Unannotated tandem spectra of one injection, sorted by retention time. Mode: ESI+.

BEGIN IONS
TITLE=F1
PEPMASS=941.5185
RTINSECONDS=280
136.0818 45
169.1393 15
181.1025 42
183.1541 11
197.1345 18
211.1488 22
231.1749 30
258.1090 15
275.1052 22
280.1682 10
292.1331 100
293.1317 17
310.2159 10
324.2295 13
404.1475 10
421.1740 71
422.1748 21
441.3072 36
442.3109 9
615.8722 12
617.2933 11
730.3795 12
END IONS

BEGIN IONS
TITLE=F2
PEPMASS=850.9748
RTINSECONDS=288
169.1395 56
183.1540 21
197.1331 14
211.1504 32
231.1762 56
324.2308 19
338.1379 53
339.1389 10
409.2103 62
410.2185 15
437.2061 100
438.2078 25
441.3081 28
461.2722 12
510.8063 9
517.8149 8
550.2890 29
551.2910 9
607.3096 12
615.8756 11
616.8510 10
630.8444 8
END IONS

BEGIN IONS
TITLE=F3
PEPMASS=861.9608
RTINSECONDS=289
169.1393 76
183.1541 34
197.1318 37
211.1504 45
231.1752 70
324.2326 22
338.1367 68
339.1399 16
409.2084 57
437.2046 100
438.2058 23
441.3079 32
500.2859 16
517.8168 16
550.2871 27
649.8200 36
650.3217 16
741.9498 15
742.4470 17
754.8936 21
755.3918 17
812.4518 16
END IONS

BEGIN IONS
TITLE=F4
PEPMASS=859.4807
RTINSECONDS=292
169.1388 50
183.1547 25
197.1324 21
211.1487 38
231.1746 78
324.2295 14
338.1365 80
409.2078 83
410.2158 13
437.2057 100
438.2092 31
441.3076 34
461.2677 12
500.2891 15
550.2895 26
551.2878 13
607.3077 18
649.8154 17
741.9475 19
754.8875 17
755.3921 12
812.4561 18
END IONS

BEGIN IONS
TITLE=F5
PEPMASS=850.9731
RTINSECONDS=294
169.1391 47
183.1541 14
197.1328 14
211.1488 37
231.1751 59
232.1759 9
310.2144 9
324.2307 16
338.1364 62
339.1410 9
409.2106 61
410.2151 16
437.2028 100
438.2082 25
441.3066 34
442.3109 8
461.2763 9
510.8033 11
517.8100 9
550.2855 22
551.2897 10
607.3069 11
END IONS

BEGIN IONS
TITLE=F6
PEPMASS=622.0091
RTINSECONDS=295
269.9405 15
287.9547 10
289.9449 17
290.9359 13
291.9389 11
311.9518 11
331.9578 29
349.9655 12
351.9662 24
353.9582 12
373.9626 10
393.9722 39
411.9846 12
413.9768 25
415.9715 28
455.9877 34
475.9914 35
477.9883 53
478.9924 12
540.0072 100
541.0076 22
558.0159 45
END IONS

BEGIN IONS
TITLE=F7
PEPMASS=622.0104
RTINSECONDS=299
189.0917 8
245.9401 9
267.9392 8
269.9378 9
289.9463 9
290.9336 10
291.9449 8
311.9547 7
329.9554 9
331.9572 19
351.9609 10
373.9666 10
393.9705 26
413.9783 28
415.9721 15
455.9857 17
475.9918 26
477.9860 44
478.9926 9
540.0065 100
541.0143 9
558.0148 35
END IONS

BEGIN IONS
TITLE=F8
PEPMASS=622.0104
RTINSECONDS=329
269.9407 6
287.9497 9
289.9480 10
290.9327 7
291.9459 8
292.9295 6
311.9563 6
331.9544 26
336.9590 6
351.9574 15
353.9604 6
373.9618 6
391.9773 10
393.9697 25
413.9725 19
415.9724 12
455.9896 15
475.9939 20
477.9901 42
540.0042 100
541.0067 12
558.0142 35
END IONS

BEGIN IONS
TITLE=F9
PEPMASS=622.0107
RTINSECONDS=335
247.9355 8
269.9369 10
287.9465 7
289.9470 15
291.9392 8
311.9482 7
331.9557 19
349.9633 8
351.9613 9
353.9538 7
373.9642 8
391.9798 9
393.9723 22
413.9716 11
415.9719 12
455.9846 23
457.9771 9
475.9936 20
477.9866 40
540.0048 100
541.0095 15
558.0168 29
END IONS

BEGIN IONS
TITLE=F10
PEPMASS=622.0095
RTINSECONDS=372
126.0000 6
269.9414 14
274.9372 8
287.9522 13
289.9487 15
309.9540 6
311.9521 6
329.9619 9
331.9570 14
333.9547 9
351.9649 17
393.9721 27
413.9792 17
415.9728 21
455.9868 26
475.9942 21
477.9847 34
540.0084 100
541.0065 19
558.0154 29
END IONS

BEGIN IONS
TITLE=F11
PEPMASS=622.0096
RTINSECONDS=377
245.9397 6
254.9302 5
269.9398 10
287.9549 5
289.9461 13
290.9324 8
311.9510 7
329.9579 8
331.9569 22
351.9595 12
353.9576 7
393.9724 25
413.9775 17
415.9710 14
455.9875 21
457.9878 6
475.9926 23
477.9879 50
478.9780 6
540.0077 100
541.0099 10
558.0161 29
END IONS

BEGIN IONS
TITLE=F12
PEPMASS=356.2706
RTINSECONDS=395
96.0868 7
98.0672 3
124.0822 5
142.0930 21
143.0926 3
188.0959 3
310.2781 100
311.2815 22
312.2816 2
END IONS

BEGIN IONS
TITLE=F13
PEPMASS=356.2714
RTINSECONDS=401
96.0871 10
142.0939 27
143.0952 7
310.2783 100
311.2817 27
END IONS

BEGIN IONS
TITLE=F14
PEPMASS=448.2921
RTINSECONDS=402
107.0549 6
133.0724 5
135.0684 4
188.1085 8
216.1069 12
234.1167 47
235.1215 6
262.1118 12
263.1144 5
402.3002 100
403.3051 26
404.3078 5
END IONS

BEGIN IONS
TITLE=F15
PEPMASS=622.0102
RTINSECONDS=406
245.9431 7
247.9326 5
269.9411 8
274.9386 6
287.9497 7
289.9450 17
311.9523 10
329.9576 7
331.9561 17
351.9653 18
353.9652 5
393.9726 29
411.9749 6
413.9776 21
415.9721 13
455.9860 21
475.9971 30
477.9887 53
478.9901 5
540.0060 100
541.0040 11
558.0163 31
END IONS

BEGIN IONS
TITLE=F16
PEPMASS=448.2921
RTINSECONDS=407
107.0565 8
135.0761 5
216.1073 12
234.1167 39
235.1219 8
262.1124 12
280.1283 7
402.3004 100
403.3096 23
END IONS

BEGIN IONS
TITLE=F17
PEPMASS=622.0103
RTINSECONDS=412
125.9986 9
267.9439 11
269.9417 12
287.9528 10
289.9510 9
290.9330 11
309.9536 9
311.9498 9
329.9684 9
331.9562 25
351.9632 14
393.9718 23
411.9769 8
413.9801 14
415.9705 12
455.9843 22
457.9872 8
475.9928 25
477.9888 36
540.0067 100
541.0036 20
558.0175 31
END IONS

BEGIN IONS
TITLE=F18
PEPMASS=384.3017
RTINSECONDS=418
124.1216 15
152.1112 11
168.1056 6
170.1248 41
171.1272 4
198.1172 9
216.1245 5
336.2941 11
338.3091 100
339.3108 29
382.2991 5
END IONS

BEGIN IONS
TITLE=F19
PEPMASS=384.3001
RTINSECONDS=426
98.0690 3
105.0774 8
124.1179 11
133.0724 42
134.0750 5
152.1125 10
170.1220 28
171.1223 4
198.1178 10
216.1318 3
223.0841 3
284.2646 3
338.3099 100
339.3112 25
340.3148 3
END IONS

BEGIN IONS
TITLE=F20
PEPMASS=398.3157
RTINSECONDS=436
98.0674 6
128.0759 3
138.1346 8
144.0703 4
156.0695 3
166.1287 5
184.1387 41
185.1421 7
212.1330 7
230.1437 4
296.2987 7
352.3234 100
353.3267 31
354.3300 4
END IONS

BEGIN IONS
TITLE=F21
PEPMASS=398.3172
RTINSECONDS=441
98.0660 4
128.0774 4
138.1339 11
144.0724 2
156.0710 3
166.1280 5
184.1385 25
185.1420 3
212.1325 6
230.1436 4
352.3244 100
353.3257 25
354.3295 3
END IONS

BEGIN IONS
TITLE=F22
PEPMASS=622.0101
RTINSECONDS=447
186.9685 7
212.9220 8
267.9372 7
269.9413 8
287.9509 11
289.9488 17
290.9346 9
329.9621 12
331.9582 23
349.9613 8
351.9604 17
393.9729 37
413.9754 15
414.9657 7
415.9722 18
455.9868 26
475.9951 29
477.9912 40
478.9821 9
540.0067 100
541.0097 14
558.0148 28
END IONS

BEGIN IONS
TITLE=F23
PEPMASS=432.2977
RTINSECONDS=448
98.0664 2
119.0804 3
120.0856 2
172.1174 16
173.1216 2
200.1120 11
201.1149 3
218.1224 49
219.1249 8
246.1163 9
264.1274 3
386.3080 100
387.3101 30
388.3123 4
END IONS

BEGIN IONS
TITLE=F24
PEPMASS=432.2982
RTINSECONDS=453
172.1171 15
200.1116 9
218.1220 44
219.1249 7
246.1166 8
264.1273 4
386.3063 100
387.3078 25
388.3116 3
END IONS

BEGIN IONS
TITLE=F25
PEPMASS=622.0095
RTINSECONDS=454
269.9393 10
274.9356 9
287.9554 9
289.9473 23
290.9314 14
311.9500 9
331.9563 21
351.9674 14
353.9604 11
373.9648 9
393.9709 36
395.9678 9
413.9780 24
415.9755 21
455.9848 30
457.9892 12
475.9965 28
477.9871 52
478.9900 9
540.0053 100
541.0143 9
558.0159 37
END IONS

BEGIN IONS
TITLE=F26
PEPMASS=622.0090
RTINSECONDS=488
245.9431 9
287.9548 10
289.9457 13
290.9315 9
292.9251 11
297.2438 29
309.9524 9
329.9687 9
331.9556 14
349.1798 12
351.9648 8
353.9503 12
393.9744 24
395.9706 9
413.9744 24
415.9737 14
455.9875 20
475.9959 21
477.9891 36
540.0057 100
541.0164 12
558.0164 32
END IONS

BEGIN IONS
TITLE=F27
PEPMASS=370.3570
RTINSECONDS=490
100.1179 25
142.1656 100
143.1681 9
202.1845 36
203.1893 5
END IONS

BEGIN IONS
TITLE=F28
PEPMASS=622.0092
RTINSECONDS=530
245.9417 11
247.9394 15
269.9365 17
274.9334 10
287.9492 10
289.9471 10
290.9317 9
291.9462 10
309.9548 12
311.9564 11
331.9594 20
351.9612 12
353.9551 12
393.9702 49
395.9736 9
413.9807 21
415.9694 22
455.9890 34
475.9938 25
477.9858 54
540.0060 100
558.0163 37
END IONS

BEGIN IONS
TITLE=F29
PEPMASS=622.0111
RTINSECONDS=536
247.9376 9
267.9445 6
287.9563 10
289.9464 16
291.9470 7
292.9301 6
311.9502 8
329.9549 9
331.9585 18
351.9652 18
352.9529 7
353.9605 10
393.9739 21
413.9737 24
415.9735 15
455.9873 23
457.9875 7
475.9926 27
477.9881 41
540.0069 100
541.0095 15
558.0161 26
END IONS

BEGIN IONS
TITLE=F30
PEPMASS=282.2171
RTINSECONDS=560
106.0722 7
134.1030 100
135.1048 12
169.0925 3
210.1316 26
211.1388 24
212.1450 5
224.1442 3
END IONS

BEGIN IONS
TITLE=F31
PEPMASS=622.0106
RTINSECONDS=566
125.9953 9
247.9373 10
269.9373 8
287.9567 6
289.9498 13
290.9343 10
291.9427 10
331.9583 17
333.9523 7
351.9660 9
353.9621 7
393.9713 27
413.9769 10
414.9660 8
415.9745 20
455.9913 16
457.9891 8
475.9933 21
477.9917 41
540.0066 100
541.0031 7
558.0173 32
END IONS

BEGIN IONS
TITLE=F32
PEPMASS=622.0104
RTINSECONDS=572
247.9350 7
267.9440 7
269.9416 11
272.9398 8
287.9505 9
289.9467 19
290.9325 9
329.9587 9
331.9575 15
333.9532 7
351.9649 13
373.9694 10
393.9710 32
413.9768 20
415.9736 20
455.9888 24
457.9825 8
475.9952 34
477.9868 52
540.0070 100
541.0138 14
558.0157 33
END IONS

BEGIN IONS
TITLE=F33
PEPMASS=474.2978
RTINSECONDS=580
250.0672 38
306.1283 52
307.1289 12
362.1894 100
363.1905 19
364.1954 5
END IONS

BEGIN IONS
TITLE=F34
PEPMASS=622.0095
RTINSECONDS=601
269.9414 14
287.9525 10
289.9526 18
331.9575 20
333.9544 14
351.9627 28
393.9710 33
394.9692 9
413.9769 25
415.9730 22
455.9881 24
475.9896 40
477.9859 41
540.0060 100
541.0071 16
558.0186 38
END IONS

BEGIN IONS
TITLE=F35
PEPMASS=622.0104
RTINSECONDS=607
267.9427 7
269.9411 11
287.9524 8
289.9535 12
311.9541 9
331.9573 14
351.9661 9
353.9537 6
393.9707 19
413.9755 22
415.9729 10
455.9832 17
475.9967 24
477.9867 29
478.9817 6
540.0055 57
541.0121 9
558.0190 28
619.0958 100
620.0998 65
END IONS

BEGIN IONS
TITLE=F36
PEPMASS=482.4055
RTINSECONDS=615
128.0726 5
138.1367 12
144.0722 6
156.0697 5
184.1370 26
212.1291 10
368.3553 5
436.4150 100
437.4190 23
END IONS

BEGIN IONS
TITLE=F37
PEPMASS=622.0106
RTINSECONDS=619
125.9995 8
267.9449 8
269.9425 15
287.9551 12
289.9479 12
290.9364 9
291.9388 7
331.9572 15
351.9616 13
353.9514 8
373.9680 12
393.9721 27
413.9778 19
415.9746 16
455.9861 16
457.9807 9
475.9969 22
477.9873 41
478.9798 10
540.0047 100
541.0065 12
558.0169 29
END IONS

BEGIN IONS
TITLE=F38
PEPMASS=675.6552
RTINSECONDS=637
97.1064 4
114.0979 4
121.1092 4
135.1239 4
139.1203 3
149.1387 5
163.1539 4
184.1755 3
212.2093 3
226.2232 4
233.2304 3
240.2393 4
254.2540 6
268.2683 5
282.2823 4
303.3074 21
304.3114 5
321.3179 35
322.3241 6
338.3445 100
339.3482 20
537.4910 7
END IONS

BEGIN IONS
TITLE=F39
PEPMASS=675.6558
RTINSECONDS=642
95.0924 4
121.1086 5
142.1280 5
149.0518 4
198.1901 6
212.2078 3
240.2353 5
268.2714 9
282.2835 4
299.0639 3
299.2580 4
303.3078 22
304.3079 5
321.3173 36
322.3235 6
338.3445 100
339.3489 20
340.3522 6
400.9895 3
419.9958 4
535.4686 4
537.4874 19
END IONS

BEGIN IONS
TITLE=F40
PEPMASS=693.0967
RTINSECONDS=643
149.0508 43
223.0698 71
225.0533 52
226.0483 39
281.0522 44
299.0696 81
301.0619 61
357.0690 39
361.0215 46
400.9871 51
401.9858 88
402.9847 100
415.0403 58
416.0315 48
417.0357 50
418.9883 45
419.9937 70
420.9944 77
477.0045 45
491.0536 43
551.4943 61
END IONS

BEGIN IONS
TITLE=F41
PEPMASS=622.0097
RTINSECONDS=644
125.9971 9
269.9382 16
287.9541 15
289.9501 25
290.9349 14
331.9514 23
351.9677 11
391.9699 9
393.9747 39
395.9688 10
413.9768 26
415.9779 28
455.9869 17
475.9929 40
477.9883 45
478.9824 9
540.0055 100
541.0098 22
558.0173 34
END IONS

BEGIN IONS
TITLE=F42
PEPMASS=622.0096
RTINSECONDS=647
212.9228 10
229.9282 10
245.9398 10
247.9351 12
269.9439 11
287.9498 9
289.9447 21
331.9562 30
333.9513 10
351.9577 15
352.9473 10
373.9693 11
393.9705 35
413.9791 24
415.9743 15
455.9860 22
457.9785 11
475.9944 26
477.9863 44
540.0080 100
541.0140 11
558.0161 29
END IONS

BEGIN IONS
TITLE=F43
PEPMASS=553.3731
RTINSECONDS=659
369.2068 33
551.3735 100
END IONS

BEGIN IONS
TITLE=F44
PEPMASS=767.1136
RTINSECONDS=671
149.0523 40
223.0706 66
225.0520 40
281.0543 42
299.0630 82
301.0626 57
355.0724 66
356.0735 62
357.0704 52
360.0337 38
400.9832 100
401.9874 53
402.9824 94
416.0370 37
417.0326 69
418.9948 67
419.9947 49
420.9938 80
421.9958 36
476.0017 37
477.0031 49
491.0500 65
END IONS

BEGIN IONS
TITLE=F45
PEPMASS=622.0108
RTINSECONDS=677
269.9431 18
331.9548 38
393.9696 31
413.9800 27
456.0000 22
475.9914 32
477.9863 77
540.0045 100
558.0192 26
END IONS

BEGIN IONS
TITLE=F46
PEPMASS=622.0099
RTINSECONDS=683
313.1824 44
393.9751 27
475.9914 28
477.9886 44
537.3102 68
540.0042 100
553.3918 26
558.0114 33
END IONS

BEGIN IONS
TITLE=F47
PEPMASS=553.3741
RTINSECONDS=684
263.2024 5
312.1759 2
313.1837 100
314.1877 18
315.1818 5
END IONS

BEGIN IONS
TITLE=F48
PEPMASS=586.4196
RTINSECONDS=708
240.1170 2
250.0681 3
282.1667 2
306.1269 9
324.2087 3
362.1885 23
363.1923 4
418.2493 40
419.2521 12
474.3119 100
475.3168 34
476.3175 5
530.3757 33
531.3787 11
END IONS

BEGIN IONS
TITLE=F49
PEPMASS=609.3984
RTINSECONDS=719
369.2083 86
441.2272 100
442.2370 25
END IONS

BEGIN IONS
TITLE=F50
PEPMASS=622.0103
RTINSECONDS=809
245.9397 7
269.9401 9
287.9521 6
289.9459 13
290.9303 9
291.9406 9
331.9557 17
351.9670 10
352.9492 8
353.9614 7
393.9726 23
395.9668 7
413.9777 22
415.9766 19
455.9861 20
457.9833 9
475.9932 24
477.9881 51
540.0057 100
541.0093 17
558.0160 31
559.0218 7
END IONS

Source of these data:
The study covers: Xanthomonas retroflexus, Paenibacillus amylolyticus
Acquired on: microTOF LC
Extract: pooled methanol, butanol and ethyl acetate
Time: 24 h
Medium: 50% tryptic soy agar
Title: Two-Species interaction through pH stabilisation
